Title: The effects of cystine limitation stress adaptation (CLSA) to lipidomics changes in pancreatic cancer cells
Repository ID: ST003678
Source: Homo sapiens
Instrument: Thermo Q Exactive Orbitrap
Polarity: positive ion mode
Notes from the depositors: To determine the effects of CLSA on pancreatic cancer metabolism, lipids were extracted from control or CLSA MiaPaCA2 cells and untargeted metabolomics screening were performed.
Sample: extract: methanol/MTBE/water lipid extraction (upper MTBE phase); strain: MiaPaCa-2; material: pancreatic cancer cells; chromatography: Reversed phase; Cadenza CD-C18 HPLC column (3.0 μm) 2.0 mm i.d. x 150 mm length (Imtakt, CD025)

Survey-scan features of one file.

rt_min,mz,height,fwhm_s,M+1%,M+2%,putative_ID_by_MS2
23.12,748.6217,1.7e8,15,48,12,
23.12,730.5751,1.1e7,19,49,-,C41H81NO7P+
23.21,1134.7881,1.3e7,12,74,33,
23.21,1151.8151,1.2e7,12,67,27,
23.27,842.6636,1.9e7,19,52,16,PC 40:2; C48H92NO8P [M+H]+
23.27,646.6138,1.2e7,23,50,9,C42H79NO3 [M+H]+
23.32,144.1748,8.2e6,45,-,-,C9H22N+
23.38,732.5905,2.3e7,20,48,10,
23.44,648.5931,1.5e7,13,40,-,
23.44,732.6863,6.8e6,13,53,-,
23.49,972.7350,6.2e7,13,58,21,
23.49,816.6480,2.0e7,27,53,16,PC 38:1; C46H90NO8P [M+H]+
23.59,813.6846,5.7e8,13,53,15,SM 42:2;O2; C47H93N2O6P [M+H]+
23.59,594.5822,6.6e6,13,43,-,
23.64,835.6667,7.2e6,16,59,20,C47H93N2NaO6P+
23.64,706.5745,6.7e6,10,52,-,C39H81NO7P+
23.67,800.6170,1.3e7,16,43,11,C45H87NO8P+
23.71,839.7006,8.2e6,20,56,16,SM 44:3;O2; C49H95N2O6P [M+H]+
23.82,790.6321,7.6e6,19,45,15,PC 36:0; C44H88NO8P [M+H]+
23.93,810.6823,5.6e7,17,55,17,HexCer 42:2;O2; C48H91NO8 [M+H]+
23.93,946.7195,1.2e7,17,63,20,C52H99NO13 [M+H]+
23.98,774.6014,6.9e6,20,51,14,C43H85NO8P+
24.04,787.6691,1.0e8,13,51,14,
24.10,634.6137,7.5e6,13,51,-,Cer 41:2;O2; C41H79NO3 [M+H]+
24.15,598.5774,2.7e7,17,45,9,
24.15,682.6712,1.5e7,17,48,14,
24.15,694.7187,1.4e7,13,46,11,
24.15,593.5985,1.2e7,13,46,-,
24.15,878.7002,8.9e6,13,57,19,
24.15,581.5508,6.7e6,17,40,-,
24.15,680.7029,6.7e6,13,40,-,
24.15,640.6246,6.2e6,13,42,13,
24.32,753.4285,5.3e7,13,38,9,
24.32,837.5223,2.3e7,13,46,12,
24.32,784.6665,1.3e7,13,49,14,HexCer 40:1;O2; C46H89NO8 [M+H]+
24.32,815.7004,1.2e7,13,58,14,SM 42:1;O2; C47H95N2O6P [M+H]+
24.32,795.4757,7.8e6,13,43,-,
24.32,809.4911,6.7e6,13,32,-,
24.32,823.5069,6.6e6,13,38,-,
24.37,614.5722,7.2e7,13,39,7,DG 34:0; C37H72O5 [M+NH4]+
24.37,698.6661,2.1e7,13,47,10,
24.37,656.6194,8.3e6,13,46,-,
24.37,579.5329,7.9e6,13,36,-,
24.37,670.6347,6.4e6,13,40,-,
24.43,572.5616,3.7e7,12,43,10,C35H74NO4+
24.43,656.6553,3.0e7,12,43,11,
24.43,555.5351,1.8e7,12,43,-,C35H71O4+
24.43,614.6085,9.9e6,12,36,-,
24.43,628.6242,7.2e6,12,-,-,
24.43,642.6393,7.2e6,12,49,-,
24.48,640.5877,2.4e7,19,44,12,C39H78NO5+
24.48,827.7003,1.9e7,15,-,-,
24.52,724.6817,1.4e7,15,49,15,
24.57,144.1748,9.5e6,59,-,-,C9H22N+
24.69,614.5721,4.2e7,13,40,9,DG 34:0; C37H72O5 [M+NH4]+
24.69,698.6660,2.3e7,13,45,11,
24.69,802.6683,1.4e7,25,57,12,
24.69,656.6194,7.0e6,13,45,-,
24.69,684.6503,6.4e6,13,42,-,
24.69,670.6347,6.1e6,13,42,10,
24.80,144.1748,9.0e6,34,-,-,C9H22N+
24.91,801.6847,2.9e7,15,53,12,
24.91,870.6949,2.1e7,15,57,19,C50H96NO8P [M+H]+
24.91,776.6530,1.3e7,15,45,14,
25.00,648.6291,1.5e8,14,47,12,
25.00,749.7496,4.0e7,14,51,16,
25.00,844.6791,1.4e7,14,48,16,C48H94NO8P [M+H]+
25.00,707.7034,1.4e7,14,46,11,
25.00,735.7339,1.3e7,14,56,15,
25.00,721.7182,1.0e7,14,42,-,
25.00,630.6173,7.5e6,14,46,-,Cer 42:2;O2; C42H81NO3 [M+H-H2O]+
25.14,1000.7663,1.2e7,12,66,21,C56H105NO13 [M+H]+
25.14,798.6818,8.1e6,12,44,-,HexCer 41:1;O2; C47H91NO8 [M+H]+
25.26,1136.8035,1.4e7,12,72,22,
25.26,1153.8306,9.3e6,12,65,29,
25.31,841.7159,3.9e7,12,56,18,SM 44:2;O2; C49H97N2O6P [M+H]+
25.31,828.6480,1.8e7,16,52,16,C47H91NO8P+
25.31,648.6291,1.6e7,16,-,-,C42H81NO3 [M+H]+
25.35,622.6135,7.0e7,12,45,10,Cer 40:1;O2; C40H79NO3 [M+H]+
25.35,723.7340,2.2e7,12,46,15,
25.35,709.7183,6.7e6,12,52,-,
25.41,144.1747,9.5e6,16,-,-,
25.52,974.7505,6.7e7,13,63,21,
25.52,838.7139,1.3e7,13,57,-,HexCer 44:2;O2; C50H95NO8 [M+H]+
25.57,802.6324,1.2e7,13,51,13,C45H89NO8P+
25.63,815.7002,3.1e8,15,52,15,SM 42:1;O2; C47H95N2O6P [M+H]+
25.68,837.6839,8.3e6,12,-,-,
25.68,836.6914,7.5e6,12,-,-,
25.74,662.6449,9.5e6,12,51,-,Cer 43:2;O2; C43H83NO3 [M+H]+
25.83,812.6976,9.7e7,11,54,16,HexCer 42:1;O2; C48H93NO8 [M+H]+
25.83,865.5533,1.5e7,15,-,-,
25.83,856.7152,7.7e6,15,56,15,PC O-42:2; C50H98NO7P [M+H]+
25.89,781.4596,3.5e7,12,39,-,
25.92,642.6033,2.0e8,12,44,10,DG 36:0; C39H76O5 [M+NH4]+
25.92,726.6973,6.3e7,12,49,14,
25.92,684.6505,2.4e7,12,53,13,
25.92,607.5636,2.1e7,12,42,-,
25.92,830.6989,2.0e7,19,52,16,PC O-40:1; C48H96NO7P [M+H]+
25.92,712.6816,1.7e7,12,51,15,
25.92,698.6661,1.6e7,12,42,11,
25.92,1267.1725,9.7e6,9,84,-,
25.92,341.3034,6.5e6,12,-,-,
25.92,647.5585,6.2e6,15,43,-,
25.98,383.3308,1.6e7,12,21,-,
26.03,636.6292,2.6e7,10,46,-,
26.03,600.5928,1.6e7,13,43,-,C37H78NO4+
26.03,684.6861,1.1e7,13,-,-,
26.03,737.7492,7.2e6,13,50,-,
26.14,144.1748,9.6e6,53,-,-,C9H22N+
26.14,817.7158,7.1e6,13,52,-,
26.20,898.7261,3.0e7,13,60,16,C52H100NO8P [M+H]+
26.20,804.6842,1.2e7,16,55,13,PC O-38:0; C46H94NO7P [M+H]+
26.25,186.2218,5.4e7,350,-,-,
26.25,829.7159,1.2e7,12,-,-,
26.31,676.6604,3.8e7,12,50,13,Cer 44:2;O2; C44H85NO3 [M+H]+
26.31,872.7103,2.7e7,19,57,17,C50H98NO8P [M+H]+
26.31,777.7809,1.2e7,12,59,-,
26.40,856.6792,1.9e7,11,58,18,C49H95NO8P+
26.40,878.7446,9.9e6,14,62,22,
26.40,962.8376,9.7e6,11,66,-,
26.40,665.5869,8.6e6,11,49,-,C45H77O3+
26.50,650.6447,2.4e8,11,47,11,
26.50,751.7651,4.5e7,14,58,17,
26.50,852.7288,2.6e7,11,58,20,
26.50,936.8221,2.6e7,11,60,24,
26.50,737.7495,1.6e7,14,55,12,
26.50,894.7757,1.2e7,11,52,-,
26.50,632.6324,1.2e7,11,48,-,Cer 42:1;O2; C42H83NO3 [M+H-H2O]+
26.50,723.7338,1.1e7,14,49,-,
26.50,922.8061,1.1e7,11,62,23,
26.50,908.7904,9.1e6,14,57,-,
26.55,709.7190,1.3e7,14,57,-,
26.55,1002.7819,9.8e6,11,57,26,
26.58,830.6636,4.1e7,12,53,15,C47H93NO8P+
26.58,910.8051,1.1e7,12,59,20,
26.58,826.7133,1.1e7,12,59,-,
26.58,896.7884,6.2e6,14,52,13,
26.58,866.7804,6.1e6,12,64,-,C53H104NO7+
26.64,712.6816,2.4e7,12,46,-,C44H89NO5 [M+H]+
26.69,843.7317,2.1e7,13,-,-,SM 44:1;O2; C49H99N2O6P [M+H]+
26.75,840.7293,1.6e7,10,-,-,HexCer 44:1;O2; C50H97NO8 [M+H]+
26.75,144.1748,9.3e6,51,12,-,C9H22N+
26.75,722.6661,8.5e6,13,49,-,C45H88NO5+
26.75,654.6398,6.6e6,10,45,-,
26.80,158.1904,7.4e6,338,-,-,C10H24N+
26.80,172.2060,7.0e6,345,-,-,C11H26N+
26.86,858.7307,8.9e6,16,60,14,PC O-42:1; C50H100NO7P [M+H]+
26.91,664.6605,1.7e7,13,54,9,
26.91,670.6347,7.4e6,10,49,-,
26.91,765.7811,6.5e6,16,51,12,
26.97,926.7576,9.1e6,15,63,-,PC 46:2; C54H104NO8P [M+H]+
27.02,832.7154,9.1e6,12,60,17,PC O-40:0; C48H98NO7P [M+H]+
27.11,900.7418,2.1e7,11,55,16,C52H102NO8P [M+H]+
27.15,880.7182,8.1e7,12,66,22,
27.15,964.8113,3.1e7,12,-,-,
27.20,874.7260,1.5e7,12,50,15,C50H100NO8P [M+H]+
27.26,678.6761,2.3e7,10,50,-,Cer 44:1;O2; C44H87NO3 [M+H]+
27.26,858.6949,1.1e7,10,-,-,C49H97NO8P+
27.26,862.7853,6.6e6,20,56,-,
27.31,792.7078,2.7e7,12,54,16,
27.31,766.6921,1.9e7,8,54,-,C47H92NO6+
27.31,818.7234,1.8e7,14,57,17,
27.31,876.8014,1.7e7,12,61,22,
27.31,850.7859,1.4e7,12,59,18,
27.31,1390.9755,6.9e6,8,78,-,
27.39,920.7704,2.2e7,16,70,-,
27.39,1004.8643,9.4e6,16,85,-,
27.43,894.7545,3.0e7,11,73,-,
27.43,844.7392,1.5e7,23,56,-,
27.43,978.8483,1.5e7,11,67,-,
27.43,946.7862,1.2e7,14,75,-,
27.43,682.6712,1.2e7,9,47,-,
27.43,724.6818,8.4e6,14,56,-,C45H90NO5+
27.49,868.7392,1.2e7,11,-,-,
27.49,972.8019,6.4e6,18,70,-,C63H106NO6+
27.53,806.7243,1.1e7,10,56,-,TG 47:2; C50H92O6 [M+NH4]+
27.53,832.7395,7.6e6,13,57,-,
27.53,187.2251,7.6e6,348,-,-,
27.58,922.7858,2.9e7,14,73,25,
27.58,144.1748,1.1e7,43,-,-,C9H22N+
27.58,780.7081,6.6e6,10,71,-,C48H94NO6+
27.61,896.7706,4.6e7,10,64,-,
27.61,980.8641,2.2e7,10,72,28,
27.61,1006.8795,1.3e7,14,72,26,
27.61,938.8178,9.9e6,10,58,-,
27.61,966.8482,9.5e6,10,59,-,
27.61,952.8326,7.1e6,18,62,-,
27.66,870.7550,3.4e7,9,54,-,C55H100NO6+
27.66,954.8478,1.3e7,14,67,-,
27.69,888.8021,2.1e7,14,53,-,
27.69,903.8204,9.5e6,25,-,-,
27.72,846.7547,1.1e8,14,59,17,
27.72,930.8484,4.3e7,16,62,22,
27.76,820.7392,1.5e8,10,55,18,TG 48:2; C51H94O6 [M+NH4]+
27.76,872.7703,6.0e7,18,59,-,
27.76,904.8329,5.5e7,10,68,22,
27.76,862.7863,2.1e7,10,58,-,
27.76,914.8170,8.2e6,22,64,-,
27.78,890.8163,2.2e7,11,65,-,
27.81,794.7234,1.0e8,8,56,16,
27.81,878.8172,4.2e7,8,62,18,
27.81,948.8018,2.6e7,9,68,-,
27.81,864.8002,1.8e7,10,47,-,
27.81,836.7704,1.7e7,8,64,-,
27.81,850.7867,1.4e7,8,57,-,
27.88,922.7859,6.6e7,8,68,-,
27.88,768.7078,2.8e7,8,52,-,
27.88,956.8636,1.8e7,22,72,-,
27.88,1006.8799,1.7e7,8,68,-,
27.88,852.8014,1.6e7,8,55,16,
27.88,964.8327,8.0e6,12,46,-,C62H110NO6+
27.88,992.8640,7.6e6,13,60,-,
27.91,688.6029,5.1e7,8,45,11,CE 20:5; C47H74O2 [M+NH4]+
27.91,772.6968,6.2e6,8,-,-,
27.95,834.7548,5.8e7,11,57,-,TG 49:2; C52H96O6 [M+NH4]+
27.95,896.7703,3.9e7,8,62,-,
27.95,860.7703,3.2e7,13,67,-,TG 51:3; C54H98O6 [M+NH4]+
27.95,980.8639,1.4e7,11,77,-,
27.99,950.8168,3.4e7,11,71,27,TG 58:7; C61H104O6 [M+NH4]+
27.99,886.7858,1.6e7,13,65,-,
27.99,966.8480,1.4e7,13,57,-,
27.99,1034.9107,7.8e6,11,79,37,
28.02,924.8012,1.0e8,11,63,-,
28.02,808.7392,3.0e7,9,56,19,
28.02,1008.8949,2.7e7,11,64,28,
28.02,982.8791,1.9e7,15,57,-,
28.02,994.8785,1.3e7,11,59,-,
28.02,968.8633,9.2e6,20,76,-,
28.02,940.8320,7.3e6,13,76,-,C60H110NO6+
28.06,714.6185,2.4e8,9,54,15,CE 22:6; C49H76O2 [M+NH4]+
28.06,898.7855,6.7e7,15,69,-,
28.06,944.8637,2.9e7,22,74,-,
28.06,798.7123,2.7e7,9,60,-,
28.06,369.3514,2.0e7,9,30,-,C27H45+
28.10,874.7858,2.7e8,13,61,20,
28.10,958.8791,5.6e7,13,74,26,
28.10,916.8332,2.7e7,15,72,-,
28.10,984.8939,1.8e7,13,69,-,
28.10,942.8479,1.1e7,30,67,-,
28.14,900.8010,1.1e8,11,60,-,
28.14,932.8637,9.8e7,11,66,23,
28.14,918.8474,5.0e7,11,59,-,
28.14,890.8174,4.6e7,11,64,-,
28.14,905.8359,2.0e7,11,-,-,
28.14,970.8785,1.0e7,20,67,-,
28.16,848.7701,5.3e8,11,58,19,
28.22,822.7547,3.9e8,9,58,19,TG 48:1; C51H96O6 [M+NH4]+
28.22,906.8481,8.7e7,9,65,22,
28.22,864.7988,3.8e7,14,61,-,
28.22,892.8313,3.5e7,9,67,-,
28.22,879.8204,1.7e7,7,-,-,
28.28,716.6342,1.3e8,8,56,15,
28.28,796.7390,9.4e7,8,52,14,TG 46:0; C49H94O6 [M+NH4]+
28.28,888.8014,5.3e7,10,54,-,TG 53:3; C56H102O6 [M+NH4]+
28.28,926.8171,5.2e7,12,61,-,TG 56:5; C59H104O6 [M+NH4]+
28.28,880.8321,2.8e7,8,64,22,
28.28,952.8320,1.9e7,16,69,-,
28.28,838.7822,1.8e7,13,52,14,C52H104NO6+
28.28,800.7279,1.2e7,8,52,-,
28.28,852.8014,1.1e7,8,45,-,C53H106NO6+
28.31,862.7859,1.1e8,9,62,-,
28.31,690.6185,6.9e7,9,50,12,CE 20:4; C47H76O2 [M+NH4]+
28.31,369.3515,2.0e7,10,32,-,
28.31,914.8168,1.1e7,11,67,-,TG 55:4; C58H104O6 [M+NH4]+
28.31,774.7125,1.0e7,9,61,-,
28.31,1010.9113,8.7e6,11,68,-,
28.35,742.6498,3.1e7,7,55,-,CE 24:6; C51H80O2 [M+NH4]+
28.35,144.1746,6.4e6,20,-,-,C9H22N+
28.39,836.7703,8.5e7,9,58,-,
28.39,972.8952,3.3e7,11,69,-,
28.39,944.8639,3.2e7,11,66,-,
28.39,921.8670,1.8e7,9,-,-,
28.39,908.8067,1.0e7,7,77,-,
28.43,902.8169,2.9e8,11,62,21,
28.43,986.9107,7.1e7,8,68,26,
28.43,928.8318,2.7e7,18,64,-,
28.43,882.7922,9.6e6,8,60,-,
28.46,810.7552,1.0e7,13,61,-,
28.49,876.8016,8.5e8,8,61,20,TG 52:2; C55H102O6 [M+NH4]+
28.49,960.8951,1.1e8,10,63,23,
28.49,946.8794,5.8e7,17,62,-,
28.49,918.8487,5.2e7,10,72,-,
28.49,910.8221,1.3e7,10,73,-,
28.49,1264.1746,8.2e6,6,55,-,
28.49,640.6028,6.2e6,8,-,-,CE 16:1; C43H74O2 [M+NH4]+
28.53,666.6186,1.6e7,8,46,-,CE 18:2; C45H76O2 [M+NH4]+
28.53,369.3515,1.3e7,17,-,-,C27H45+
28.57,850.7858,6.2e8,10,62,19,
28.57,934.8794,9.2e7,10,68,24,
28.57,892.8314,5.0e7,13,59,-,
28.57,920.8625,4.4e7,11,71,-,
28.57,907.8514,1.9e7,10,-,-,
28.57,884.8063,1.4e7,10,58,-,
28.57,954.8475,1.1e7,14,82,-,
28.60,692.6340,2.5e7,10,46,12,
28.60,916.8325,2.1e7,10,78,-,
28.65,824.7703,2.3e8,8,59,-,
28.65,890.8171,8.4e7,11,63,-,
28.65,908.8634,7.0e7,11,62,22,
28.65,718.6497,6.1e7,8,57,18,CE 22:4; C49H80O2 [M+NH4]+
28.65,744.6656,4.5e7,9,-,-,CE 24:5; C51H82O2 [M+NH4]+
28.65,894.8455,3.3e7,13,65,-,
28.65,880.8327,1.9e7,9,68,19,
28.70,864.8016,8.3e7,11,65,-,TG 51:1; C54H102O6 [M+NH4]+
28.70,808.7758,2.8e7,8,-,-,
28.70,834.7911,2.3e7,11,67,-,C53H100O5 [M+NH4]+
28.70,860.8062,1.3e7,16,69,-,
28.70,892.8693,1.2e7,8,-,-,
28.75,930.8482,8.4e7,11,72,-,
28.75,1014.9424,2.6e7,11,65,27,
28.75,912.8377,1.7e7,13,67,-,
28.75,1000.9262,1.3e7,11,68,-,
28.75,956.8628,1.2e7,16,69,-,
28.75,918.8851,9.8e6,14,66,-,
28.79,904.8329,3.0e8,10,64,23,TG 54:2; C57H106O6 [M+NH4]+
28.79,988.9267,8.5e7,10,72,26,
28.79,946.8796,3.9e7,10,68,-,
28.79,974.9110,3.7e7,13,66,26,
28.79,838.7860,1.5e7,13,57,21,TG 49:0; C52H100O6 [M+NH4]+
28.79,982.8774,9.7e6,11,57,-,
28.83,886.8226,1.2e7,14,51,-,
28.86,962.9107,7.5e7,11,65,24,
28.86,948.8941,4.0e7,16,56,21,
28.86,920.8636,3.9e7,11,63,-,
28.88,878.8172,3.5e8,11,61,20,TG 52:1; C55H104O6 [M+NH4]+
28.88,944.8629,7.9e6,11,64,-,
28.92,1319.2347,1.4e8,9,101,47,
28.92,668.6341,9.1e7,9,53,12,CE 18:1; C45H78O2 [M+NH4]+
28.92,752.7281,2.2e7,9,61,-,
28.92,918.8480,1.9e7,9,66,-,C58H112NO6+
28.92,694.6499,1.7e7,9,60,13,CE 20:2; C47H80O2 [M+NH4]+
28.92,1345.2503,1.4e7,9,100,45,
28.92,738.7125,1.3e7,9,47,-,
28.92,710.6813,1.1e7,9,43,-,
28.92,888.8373,7.6e6,18,48,-,C57H110NO5+
28.92,724.6969,6.6e6,9,56,-,
28.97,852.8015,1.4e8,10,59,20,
28.97,369.3515,1.2e8,11,26,4,
28.97,1293.2192,5.7e7,10,94,52,
28.97,862.8221,4.2e7,12,64,20,
28.97,936.8944,3.4e7,10,62,26,
28.97,894.8466,1.8e7,10,62,-,
28.97,922.8762,1.6e7,22,58,20,
28.97,720.6654,1.1e7,10,55,-,
28.97,908.8630,1.1e7,10,57,-,C57H114NO6+
28.97,946.9165,8.9e6,15,67,-,
29.01,746.6810,4.1e7,10,51,14,CE 24:4; C51H84O2 [M+NH4]+
29.01,892.8323,2.0e7,10,59,-,
29.01,642.6184,1.4e7,13,-,-,
29.01,726.7119,8.6e6,10,51,-,
29.04,836.8065,1.1e8,9,63,19,
29.04,958.8791,3.9e7,12,54,25,C61H116NO6+
29.04,920.9003,3.5e7,9,60,17,
29.04,772.6966,2.4e7,9,67,-,
29.04,906.8847,1.7e7,7,67,19,
29.04,984.8946,1.5e7,12,78,-,
29.04,878.8539,1.5e7,9,70,-,
29.04,892.8703,9.2e6,9,52,-,
29.08,932.8638,7.6e7,9,72,24,C59H114NO6+
29.08,1016.9576,2.5e7,12,71,28,
29.08,1002.9413,1.2e7,12,74,-,
29.08,974.9087,1.1e7,12,76,-,
29.08,1042.9736,8.7e6,12,80,-,
29.08,914.8539,7.7e6,14,61,-,C59H108O5 [M+NH4]+
29.12,810.7911,5.8e7,10,56,18,
29.12,894.8847,3.7e7,10,54,19,
29.12,880.8689,1.7e7,10,59,-,
29.12,682.6497,9.7e6,10,44,26,
29.12,866.8538,7.9e6,10,63,-,
29.12,853.8413,7.1e6,10,-,-,
29.16,906.8484,9.3e7,10,60,20,
29.16,990.9421,4.0e7,10,77,26,
29.16,976.9254,1.9e7,10,62,22,
29.16,948.8936,1.6e7,10,58,-,
29.16,850.8224,1.1e7,10,75,-,
29.16,972.8939,9.6e6,10,71,-,C62H118NO6+
29.16,963.9143,8.5e6,10,-,-,
29.16,866.8169,7.9e6,14,48,-,
29.21,946.8781,1.5e7,11,75,-,
29.21,144.1747,8.3e6,28,-,-,C9H22N+
29.26,890.8538,1.6e7,11,61,-,
29.26,974.9477,9.6e6,11,-,-,
29.30,880.8327,4.0e7,10,60,18,
29.30,696.6655,2.2e7,10,45,13,
29.30,964.9263,2.0e7,10,64,20,
29.30,1012.9256,2.0e7,10,61,29,
29.30,1375.2980,1.3e7,10,-,-,
29.30,722.6811,1.1e7,10,-,-,CE 22:2; C49H84O2 [M+NH4]+
29.30,1056.9890,9.6e6,15,72,-,
29.30,780.7592,9.1e6,10,62,-,
29.30,1377.3048,6.6e6,7,36,-,
29.30,922.8755,6.3e6,10,89,30,
29.30,1097.0203,6.1e6,13,78,33,
29.34,774.7124,7.3e7,10,59,16,
29.34,986.9107,5.4e7,13,72,28,C63H120NO6+
29.34,864.8380,5.1e7,10,57,20,
29.34,948.9319,2.8e7,10,69,-,
29.34,1071.0050,2.0e7,13,81,36,
29.34,748.6967,1.7e7,10,57,15,
29.34,934.9165,1.5e7,13,65,-,
